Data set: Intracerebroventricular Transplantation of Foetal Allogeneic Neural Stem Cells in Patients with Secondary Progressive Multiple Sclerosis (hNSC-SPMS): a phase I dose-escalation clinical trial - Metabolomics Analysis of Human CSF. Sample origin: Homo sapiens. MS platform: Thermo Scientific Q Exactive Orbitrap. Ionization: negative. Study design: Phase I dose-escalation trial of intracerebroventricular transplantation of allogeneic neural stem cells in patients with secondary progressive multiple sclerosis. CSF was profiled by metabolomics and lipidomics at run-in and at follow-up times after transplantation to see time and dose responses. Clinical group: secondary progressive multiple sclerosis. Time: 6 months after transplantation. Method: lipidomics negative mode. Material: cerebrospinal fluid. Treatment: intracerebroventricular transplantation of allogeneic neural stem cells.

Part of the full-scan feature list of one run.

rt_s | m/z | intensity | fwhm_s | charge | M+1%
33 | 241.0388 | 2.7e5 | 8 | - | -
47 | 150.0663 | 1.1e5 | 45 | - | -
49 | 178.0978 | 1.6e5 | 65 | - | -
50 | 137.0709 | 1.1e5 | 48 | - | -
66 | 222.6787 | 2.0e5 | 4 | 1 | 18
66 | 223.3762 | 2.4e5 | 5 | 1 | 16
66 | 222.6826 | 2.3e5 | 2 | - | -
68 | 223.3735 | 1.3e5 | 2 | - | -
69 | 150.0662 | 1.0e5 | 7 | - | -
71 | 222.6836 | 1.5e5 | 2 | - | -
78 | 137.0708 | 1.0e5 | 4 | - | -
79 | 222.6842 | 1.2e5 | 3 | - | -
80 | 222.6797 | 2.9e5 | 3 | - | -
82 | 318.0362 | 1.7e5 | 6 | - | -
83 | 317.0369 | 9.5e5 | 6 | - | -
83 | 319.0336 | 1.3e5 | 5 | - | -
83 | 166.0864 | 1.6e5 | 37 | - | -
85 | 297.0471 | 1.8e6 | 15 | - | -
85 | 298.0461 | 3.6e5 | 14 | - | -
85 | 299.0437 | 2.5e5 | 15 | - | -
86 | 473.2180 | 1.0e6 | 5 | 1 | 34
86 | 300.0804 | 6.6e5 | 6 | - | -
86 | 203.0225 | 5.0e5 | 105 | - | -
87 | 239.0593 | 5.3e7 | 7 | - | -
87 | 224.0281 | 2.5e7 | 7 | 1 | 7
87 | 240.0589 | 7.0e6 | 7 | 1 | 10
87 | 241.0563 | 5.5e6 | 7 | 1 | 3
87 | 321.0502 | 2.6e5 | 6 | - | -
87 | 335.5702 | 1.0e5 | 7 | - | -
88 | 223.0278 | 1.4e8 | 7 | - | -
88 | 225.0249 | 1.5e7 | 7 | 1 | 2
88 | 438.8249 | 1.8e5 | 7 | - | -
88 | 321.0621 | 1.7e5 | 6 | 1 | 21
88 | 261.0417 | 1.5e5 | 5 | - | -
88 | 223.3745 | 6.1e5 | 3 | 1 | 15
88 | 239.4439 | 2.1e5 | 4 | - | -
88 | 222.6851 | 1.8e5 | 2 | - | -
88 | 238.6724 | 1.7e5 | 4 | - | -
88 | 343.0372 | 1.0e5 | 80 | 1 | 38
89 | 222.6793 | 4.6e5 | 4 | - | -
89 | 141.0158 | 3.0e5 | 33 | - | -
90 | 201.0249 | 3.1e6 | 119 | 1 | 12
91 | 222.6792 | 3.9e5 | 3 | - | -
91 | 223.3745 | 4.9e5 | 3 | - | -
91 | 239.4443 | 1.7e5 | 4 | - | -
91 | 238.6725 | 1.3e5 | 3 | - | -
92 | 222.6846 | 1.3e5 | 4 | - | -
95 | 225.0073 | 3.3e5 | 22 | - | -
100 | 235.9735 | 5.1e5 | 107 | - | -
101 | 313.0786 | 1.2e7 | 6 | 1 | 24
101 | 298.0470 | 2.3e6 | 5 | - | -
101 | 315.0582 | 4.3e5 | 7 | - | -
101 | 395.0689 | 1.2e5 | 4 | - | -
102 | 331.0527 | 2.0e5 | 6 | - | -
104 | 473.2181 | 1.6e6 | 5 | 1 | 28
107 | 285.0653 | 3.0e5 | 6 | - | -
107 | 381.0714 | 1.7e5 | 5 | 1 | 30
107 | 299.0808 | 7.0e6 | 6 | - | -
107 | 300.0804 | 1.1e6 | 5 | 1 | 10
107 | 301.0775 | 7.1e5 | 6 | 1 | 9
107 | 167.0192 | 3.4e5 | 6 | 1 | 3
107 | 209.0303 | 1.8e5 | 5 | - | -
111 | 265.1480 | 1.1e5 | 10 | - | -
113 | 297.1530 | 1.5e5 | 13 | 1 | 22
113 | 301.0057 | 1.3e5 | 12 | - | -
115 | 359.0477 | 2.4e5 | 5 | 1 | 22
115 | 371.0660 | 1.1e6 | 13 | 1 | 29
118 | 423.0740 | 2.2e5 | 3 | 1 | 29
118 | 339.2001 | 2.0e5 | 5 | 1 | 17
118 | 247.0438 | 1.2e5 | 4 | - | -
119 | 165.0399 | 3.3e7 | 4 | 1 | 4
119 | 149.0085 | 2.5e7 | 4 | 1 | 3
119 | 166.0395 | 3.5e6 | 4 | 1 | 7
119 | 150.0080 | 2.6e6 | 4 | 1 | 4
119 | 167.0192 | 2.2e5 | 4 | - | -
119 | 469.0877 | 1.5e5 | 4 | - | -
119 | 165.2610 | 1.6e5 | 3 | 1 | 11
119 | 448.0637 | 1.2e5 | 4 | - | -
120 | 389.0766 | 4.0e7 | 3 | 1 | 33
120 | 449.0977 | 2.0e6 | 3 | 1 | 33
120 | 425.0533 | 1.5e6 | 3 | 1 | 30
120 | 435.0819 | 9.9e5 | 3 | 1 | 28
120 | 317.0369 | 9.8e5 | 3 | - | -
120 | 449.0436 | 9.2e5 | 3 | 1 | 36
120 | 671.1000 | 5.5e5 | 2 | 1 | 58
120 | 471.0800 | 4.9e5 | 3 | 1 | 28
120 | 599.0603 | 4.7e5 | 3 | 1 | 54
120 | 393.0697 | 3.8e5 | 3 | - | -
120 | 433.0663 | 3.0e5 | 4 | 1 | 33
120 | 521.0827 | 2.7e5 | 3 | 1 | 47
120 | 452.0723 | 2.7e5 | 4 | 1 | 30
120 | 377.0040 | 2.2e5 | 3 | - | -
120 | 318.0358 | 1.8e5 | 3 | - | -
120 | 389.8778 | 1.8e5 | 2 | - | -
120 | 505.0518 | 1.6e5 | 3 | 1 | 45
120 | 164.8175 | 1.4e5 | 4 | - | -
120 | 319.0333 | 1.2e5 | 3 | - | -
120 | 429.0462 | 1.2e5 | 4 | - | -
120 | 304.9645 | 1.1e5 | 3 | - | -
121 | 313.0786 | 2.1e7 | 6 | 1 | 22
121 | 297.0472 | 1.8e7 | 6 | - | -
121 | 298.0466 | 3.5e6 | 6 | - | -
121 | 299.0438 | 2.4e6 | 6 | 1 | 12
121 | 395.0688 | 1.8e5 | 5 | 1 | 42
121 | 135.0470 | 1.7e5 | 3 | 1 | 11
121 | 317.0714 | 1.5e5 | 5 | 1 | 16
121 | 159.9448 | 1.2e5 | 6 | - | -
121 | 173.0242 | 1.2e5 | 4 | - | -
121 | 316.0746 | 3.7e5 | 6 | 1 | 10
122 | 311.1689 | 4.5e5 | 7 | 1 | 20
122 | 205.1592 | 2.3e5 | 4 | 1 | 17
124 | 233.1544 | 1.2e5 | 6 | - | -
126 | 199.1698 | 1.6e5 | 34 | 1 | 15
127 | 158.9745 | 2.5e5 | 72 | 1 | 5
127 | 236.9711 | 1.7e5 | 100 | - | -
130 | 325.1844 | 3.4e5 | 11 | 1 | 22
131 | 403.0921 | 3.4e6 | 4 | 1 | 30
131 | 361.2598 | 1.7e5 | 4 | 1 | 22
132 | 165.2609 | 2.0e5 | 5 | - | -
132 | 149.1980 | 1.6e5 | 5 | - | -
132 | 222.6843 | 1.8e5 | 4 | - | -
132 | 389.8776 | 1.3e5 | 6 | - | -
132 | 387.0612 | 1.1e5 | 5 | - | -
133 | 224.0274 | 1.8e7 | 4 | - | -
133 | 240.0583 | 5.3e6 | 4 | 1 | 9
133 | 241.0563 | 4.1e6 | 5 | 1 | 3
133 | 223.3752 | 5.5e5 | 4 | 1 | 15
133 | 222.6794 | 4.7e5 | 3 | - | -
133 | 321.0503 | 3.7e5 | 4 | 1 | 21
133 | 438.8244 | 1.6e5 | 4 | - | -
133 | 238.6727 | 1.4e5 | 3 | - | -
134 | 226.0243 | 1.0e6 | 4 | 1 | 12
134 | 497.0930 | 4.1e5 | 5 | 1 | 45
134 | 431.0324 | 2.9e5 | 11 | - | -
134 | 152.0049 | 1.1e5 | 6 | - | -
134 | 239.4448 | 1.5e5 | 4 | - | -
135 | 373.0994 | 1.8e5 | 9 | 1 | 33
135 | 279.2331 | 1.8e5 | 3 | - | -
136 | 433.3169 | 1.5e5 | 10 | 1 | 31
137 | 387.0974 | 4.1e5 | 5 | 1 | 28
137 | 507.0850 | 3.4e5 | 4 | 1 | 41
137 | 339.2001 | 2.4e5 | 9 | 1 | 26
138 | 164.8180 | 2.1e5 | 3 | - | -
138 | 167.0192 | 3.4e5 | 6 | - | -
138 | 152.9670 | 1.1e5 | 9 | - | -
139 | 165.0399 | 6.2e7 | 5 | 1 | 4
139 | 149.0084 | 4.6e7 | 5 | 1 | 3
139 | 166.0395 | 6.4e6 | 5 | 1 | 6
139 | 150.0080 | 4.6e6 | 5 | 1 | 5
139 | 209.0665 | 1.7e6 | 6 | 1 | 5
139 | 150.9878 | 3.8e5 | 5 | - | -
139 | 469.0874 | 2.3e5 | 4 | 1 | 50
139 | 247.0438 | 2.1e5 | 4 | - | -
139 | 210.0660 | 1.8e5 | 5 | 1 | 12
139 | 225.0615 | 1.1e5 | 4 | - | -
139 | 247.0311 | 1.1e5 | 8 | 1 | 22
139 | 357.0139 | 2.9e5 | 31 | - | -
139 | 165.2607 | 2.1e5 | 4 | - | -
140 | 373.0453 | 3.9e6 | 13 | 1 | 25
140 | 224.0321 | 5.3e5 | 4 | - | -
140 | 389.8777 | 1.9e5 | 2 | - | -
140 | 388.2837 | 1.2e5 | 3 | - | -
140 | 579.0701 | 1.1e5 | 6 | - | -
140 | 433.0122 | 1.1e5 | 7 | 1 | 32
140 | 507.0303 | 1.0e5 | 7 | 1 | 50
141 | 389.0766 | 6.8e7 | 5 | 1 | 35
141 | 449.0976 | 3.6e6 | 5 | 1 | 33
141 | 425.0533 | 2.2e6 | 5 | 1 | 30
141 | 671.1001 | 1.9e6 | 3 | 1 | 59
141 | 299.0265 | 1.8e6 | 15 | - | -
141 | 599.0603 | 1.7e6 | 4 | 1 | 53
141 | 435.0819 | 1.6e6 | 6 | 1 | 31
141 | 317.0370 | 1.3e6 | 5 | - | -
141 | 377.0040 | 7.4e5 | 3 | 1 | 25
141 | 393.0697 | 6.9e5 | 5 | 1 | 18
141 | 471.0799 | 6.9e5 | 5 | 1 | 39
141 | 300.0256 | 3.3e5 | 13 | - | -
141 | 282.9947 | 2.7e5 | 7 | - | -
141 | 359.0843 | 2.6e5 | 5 | 1 | 25
141 | 166.0864 | 2.5e5 | 79 | - | -
141 | 318.0360 | 2.5e5 | 5 | - | -
141 | 141.0158 | 2.4e5 | 22 | - | -
141 | 431.3016 | 2.0e5 | 12 | - | -
141 | 743.1399 | 1.9e5 | 4 | 1 | 66
141 | 419.0505 | 1.9e5 | 5 | 1 | 29
141 | 531.0462 | 1.9e5 | 3 | 1 | 49
141 | 226.9865 | 1.8e5 | 5 | - | -
141 | 319.0333 | 1.6e5 | 5 | - | -
141 | 429.0466 | 1.4e5 | 7 | 1 | 28
141 | 581.0491 | 1.4e5 | 5 | 1 | 46
141 | 471.0663 | 1.3e5 | 5 | 1 | 32
141 | 140.0706 | 1.1e5 | 59 | - | -
141 | 208.9754 | 1.0e5 | 5 | - | -
141 | 449.0434 | 4.1e6 | 4 | 1 | 35
141 | 521.0828 | 1.1e6 | 4 | 1 | 40
141 | 433.0664 | 4.9e5 | 5 | 1 | 24
141 | 452.0724 | 3.4e5 | 6 | 1 | 30
141 | 509.0100 | 3.0e5 | 4 | 1 | 51
141 | 509.0643 | 2.8e5 | 3 | 1 | 34
141 | 304.9643 | 2.4e5 | 4 | 1 | 23
141 | 301.0232 | 2.1e5 | 15 | - | -
141 | 347.0116 | 1.4e5 | 3 | - | -
141 | 375.0251 | 1.4e5 | 4 | - | -
142 | 645.3172 | 5.0e5 | 3 | 1 | 49
142 | 337.2364 | 2.2e5 | 3 | 1 | 20
142 | 283.1662 | 1.3e5 | 50 | - | -
142 | 388.2726 | 1.1e5 | 4 | - | -
142 | 255.2328 | 8.7e6 | 5 | 1 | 17
144 | 695.3125 | 1.9e5 | 3 | 1 | 37
145 | 315.0751 | 8.4e5 | 5 | 1 | 13
145 | 281.2487 | 5.0e5 | 5 | 1 | 18
145 | 205.1591 | 3.1e5 | 6 | 1 | 15
145 | 389.2909 | 2.5e5 | 3 | 1 | 21
145 | 141.0157 | 2.1e5 | 4 | - | -
145 | 581.1403 | 1.6e5 | 4 | 1 | 49
145 | 395.0686 | 1.5e5 | 4 | - | -
146 | 571.1114 | 4.5e5 | 5 | 1 | 50
146 | 300.0436 | 1.2e5 | 4 | - | -
148 | 141.0158 | 2.0e5 | 5 | - | -
148 | 463.0590 | 1.8e5 | 6 | 1 | 35
149 | 227.2012 | 5.5e5 | 14 | 1 | 17
150 | 523.0615 | 1.4e5 | 35 | - | -
151 | 580.3614 | 1.2e5 | 4 | - | -
151 | 439.0693 | 1.2e5 | 5 | 1 | 25
151 | 403.0921 | 7.1e6 | 4 | 1 | 30
151 | 222.6836 | 4.6e5 | 8 | - | -
151 | 331.0528 | 1.6e5 | 4 | - | -
152 | 387.0610 | 2.2e5 | 12 | 1 | 29
152 | 223.3777 | 5.4e5 | 3 | - | -
152 | 865.2161 | 2.9e5 | 4 | 1 | 75
152 | 221.0486 | 1.6e5 | 8 | - | -
152 | 206.9962 | 1.3e5 | 12 | - | -
154 | 223.0279 | 1.9e8 | 12 | - | -
154 | 239.0593 | 5.7e7 | 13 | - | -
154 | 224.0278 | 2.6e7 | 13 | 1 | 10
154 | 225.0249 | 2.0e7 | 12 | 1 | 2
154 | 923.2400 | 9.1e6 | 4 | 1 | 90
154 | 240.0584 | 7.1e6 | 13 | 1 | 10
154 | 241.0563 | 5.8e6 | 13 | 1 | 3
154 | 445.0848 | 3.7e6 | 4 | 1 | 33
154 | 521.0829 | 3.0e6 | 4 | 1 | 45
154 | 223.3749 | 1.3e6 | 5 | 1 | 16
154 | 222.6787 | 1.2e6 | 4 | - | -
154 | 543.1204 | 9.2e5 | 5 | 1 | 45
154 | 593.1227 | 9.2e5 | 4 | 1 | 55
154 | 743.1399 | 7.4e5 | 4 | 1 | 72
154 | 524.1358 | 6.6e5 | 5 | - | -
154 | 460.0789 | 6.4e5 | 4 | - | -
154 | 321.0502 | 5.1e5 | 5 | 1 | 35
154 | 815.1790 | 4.1e5 | 4 | 1 | 80
154 | 301.0057 | 3.3e5 | 12 | 1 | 19
154 | 239.4446 | 3.3e5 | 6 | - | -
154 | 317.0368 | 3.1e5 | 5 | - | -
154 | 238.6722 | 3.0e5 | 6 | - | -
154 | 535.1343 | 2.8e5 | 4 | - | -
154 | 431.0330 | 2.6e5 | 6 | 1 | 47
154 | 438.8243 | 2.4e5 | 13 | - | -
154 | 519.1026 | 2.3e5 | 5 | 1 | 39
154 | 611.1320 | 2.2e5 | 4 | - | -
154 | 612.1338 | 1.8e5 | 2 | - | -
154 | 467.1086 | 1.7e5 | 5 | - | -
154 | 223.6765 | 1.6e5 | 6 | - | -
154 | 343.0528 | 1.5e5 | 9 | - | -
154 | 226.0066 | 1.5e5 | 13 | - | -
154 | 228.9658 | 1.4e5 | 6 | - | -
154 | 501.0695 | 1.3e5 | 4 | - | -
154 | 321.0622 | 1.2e5 | 11 | - | -
154 | 150.9877 | 1.2e5 | 12 | - | -
154 | 355.9985 | 1.1e5 | 5 | - | -
154 | 335.5693 | 1.1e5 | 12 | - | -
154 | 460.0934 | 2.7e5 | 6 | - | -
154 | 361.2598 | 2.0e5 | 12 | - | -
154 | 283.0857 | 2.0e5 | 13 | - | -
154 | 253.2169 | 1.5e5 | 7 | - | -
154 | 238.6772 | 1.4e5 | 7 | - | -
154 | 499.0719 | 1.3e5 | 11 | - | -
154 | 464.1556 | 1.3e5 | 5 | - | -
154 | 447.1186 | 1.1e5 | 14 | - | -
155 | 674.0989 | 1.2e5 | 2 | - | -
156 | 283.2643 | 5.0e6 | 5 | 1 | 20
156 | 745.3880 | 1.9e5 | 3 | - | -
156 | 746.3893 | 1.8e5 | 2 | - | -
156 | 141.0158 | 1.7e5 | 4 | - | -
156 | 365.2669 | 1.6e5 | 3 | 1 | 21
156 | 645.1298 | 1.3e5 | 2 | - | -
157 | 227.0038 | 1.3e5 | 12 | - | -
158 | 447.0643 | 1.4e6 | 14 | 1 | 35
158 | 387.0974 | 6.7e5 | 4 | 1 | 36
158 | 241.2169 | 2.5e5 | 17 | 1 | 18
159 | 507.0854 | 5.5e5 | 4 | 1 | 39
159 | 279.2331 | 2.3e5 | 4 | 1 | 18
160 | 141.0157 | 1.8e5 | 4 | - | -
160 | 223.3791 | 1.1e5 | 2 | - | -
160 | 509.0641 | 1.3e5 | 7 | 1 | 36
161 | 575.0699 | 2.4e5 | 4 | 1 | 47
161 | 449.0437 | 2.1e6 | 6 | 1 | 30
162 | 141.0157 | 1.5e5 | 2 | - | -
162 | 602.0894 | 1.4e5 | 5 | - | -
163 | 377.0036 | 3.5e5 | 7 | 1 | 24
163 | 674.1285 | 2.3e5 | 3 | 1 | 51
163 | 304.9645 | 1.3e5 | 6 | - | -
163 | 603.0873 | 1.1e5 | 5 | 1 | 61
163 | 647.1091 | 3.9e5 | 3 | 1 | 54
163 | 695.3123 | 3.3e5 | 4 | 1 | 29
163 | 419.0510 | 1.2e5 | 7 | - | -
164 | 223.3756 | 4.4e5 | 6 | - | -
164 | 141.0157 | 1.8e5 | 3 | - | -
164 | 460.0951 | 1.5e5 | 7 | - | -
164 | 239.4453 | 1.4e5 | 6 | - | -
164 | 140.0705 | 1.1e5 | 18 | - | -
164 | 222.6842 | 2.4e5 | 6 | - | -
165 | 313.0786 | 7.6e6 | 10 | - | -
165 | 297.0471 | 6.6e6 | 24 | - | -
165 | 314.0778 | 1.5e6 | 10 | - | -
165 | 298.0462 | 1.3e6 | 13 | - | -
165 | 315.0751 | 1.1e6 | 9 | 1 | 13
165 | 299.0438 | 9.1e5 | 13 | - | -
165 | 571.1116 | 6.5e5 | 6 | 1 | 45
165 | 222.6792 | 3.3e5 | 6 | - | -
165 | 581.1403 | 1.8e5 | 7 | 1 | 47
165 | 315.0582 | 1.5e5 | 24 | - | -
166 | 255.2328 | 1.2e7 | 5 | 1 | 17
166 | 337.2361 | 3.2e5 | 5 | 1 | 21
166 | 395.0686 | 2.1e5 | 5 | - | -
166 | 709.0746 | 1.1e5 | 10 | - | -
166 | 717.3569 | 4.5e5 | 6 | 1 | 54
166 | 311.0994 | 2.5e5 | 10 | 1 | 30
167 | 599.0603 | 7.0e5 | 3 | 1 | 45
167 | 141.0157 | 1.9e5 | 5 | - | -
167 | 635.0367 | 1.5e5 | 4 | 1 | 63
167 | 509.0099 | 1.4e5 | 3 | 1 | 48
167 | 389.2910 | 3.0e5 | 5 | 1 | 27
168 | 150.0079 | 2.2e5 | 3 | - | -
169 | 281.2486 | 7.7e5 | 5 | 1 | 18
170 | 524.1118 | 3.6e5 | 12 | - | -
170 | 151.0053 | 1.3e5 | 20 | - | -
171 | 460.0956 | 2.1e5 | 3 | - | -
172 | 269.2485 | 1.9e5 | 14 | - | -
172 | 150.0079 | 1.9e5 | 4 | - | -
173 | 460.0780 | 5.0e5 | 4 | - | -
173 | 582.1040 | 2.4e5 | 15 | - | -
173 | 339.0024 | 1.8e5 | 5 | 1 | 35
173 | 432.1236 | 1.5e5 | 3 | - | -
173 | 393.0704 | 1.3e5 | 4 | - | -
173 | 449.0985 | 1.3e5 | 8 | - | -
173 | 1134.2214 | 1.1e5 | 4 | 1 | 52
173 | 581.0499 | 1.0e5 | 4 | - | -
173 | 461.1162 | 2.4e8 | 5 | 1 | 44
173 | 923.2399 | 1.9e7 | 4 | 1 | 84
173 | 389.0766 | 8.6e6 | 5 | 1 | 29
173 | 465.1096 | 5.1e6 | 5 | 1 | 23
173 | 371.0659 | 2.6e6 | 11 | 1 | 27
173 | 593.1225 | 1.9e6 | 4 | 1 | 51
173 | 743.1392 | 1.4e6 | 3 | 1 | 62
173 | 543.1206 | 1.1e6 | 5 | 1 | 46
173 | 671.0998 | 8.7e5 | 12 | 1 | 64
173 | 815.1793 | 7.8e5 | 4 | 1 | 75
173 | 317.0369 | 3.4e5 | 11 | 1 | 21
173 | 431.1237 | 2.8e5 | 10 | - | -
173 | 684.1731 | 2.5e5 | 4 | 1 | 65
173 | 579.1799 | 1.7e5 | 5 | - | -
173 | 431.0862 | 1.5e5 | 5 | 1 | 35
173 | 583.1022 | 1.5e5 | 17 | - | -
173 | 359.0837 | 1.5e5 | 5 | - | -
173 | 529.1034 | 1.3e5 | 6 | - | -
173 | 530.1370 | 1.3e5 | 6 | - | -
174 | 521.1369 | 1.4e7 | 5 | 1 | 42
174 | 497.0927 | 3.1e6 | 12 | 1 | 39
174 | 507.1212 | 2.4e6 | 13 | 1 | 44
174 | 683.1730 | 3.4e5 | 4 | - | -
174 | 501.0867 | 3.3e5 | 12 | 1 | 41
174 | 833.1900 | 2.5e5 | 4 | 1 | 78
174 | 525.1116 | 1.8e5 | 10 | 1 | 54
174 | 905.2285 | 1.5e5 | 4 | 1 | 67
174 | 504.1221 | 1.4e5 | 5 | - | -
175 | 745.3878 | 2.5e5 | 8 | - | -
175 | 645.1298 | 1.6e5 | 5 | - | -
175 | 154.0862 | 1.2e5 | 3 | - | -
175 | 166.0395 | 2.7e5 | 11 | - | -
177 | 166.0865 | 1.6e5 | 59 | - | -
178 | 475.1310 | 1.4e5 | 4 | 1 | 39
178 | 746.3896 | 1.3e5 | 9 | - | -
178 | 283.2643 | 8.1e6 | 5 | 1 | 19
178 | 365.2673 | 2.2e5 | 4 | 1 | 22
182 | 521.0830 | 1.1e7 | 4 | 1 | 47
182 | 647.1100 | 9.1e5 | 4 | 1 | 55
182 | 611.1333 | 6.3e5 | 4 | 1 | 54
182 | 674.1289 | 5.2e5 | 5 | 1 | 61
182 | 581.1044 | 4.9e5 | 4 | - | -
182 | 491.0906 | 3.3e5 | 4 | 1 | 37
182 | 450.0437 | 2.9e5 | 4 | - | -
182 | 377.0039 | 2.2e5 | 4 | - | -
182 | 451.0402 | 1.7e5 | 5 | - | -
182 | 695.1661 | 1.4e5 | 5 | 1 | 59
182 | 419.0511 | 1.4e5 | 4 | 1 | 32
182 | 603.0866 | 1.1e5 | 4 | 1 | 48
184 | 707.0771 | 1.8e5 | 4 | 1 | 62
188 | 595.1017 | 1.4e5 | 12 | 1 | 52
198 | 343.0376 | 1.4e5 | 31 | - | -
200 | 283.0290 | 1.1e5 | 29 | - | -
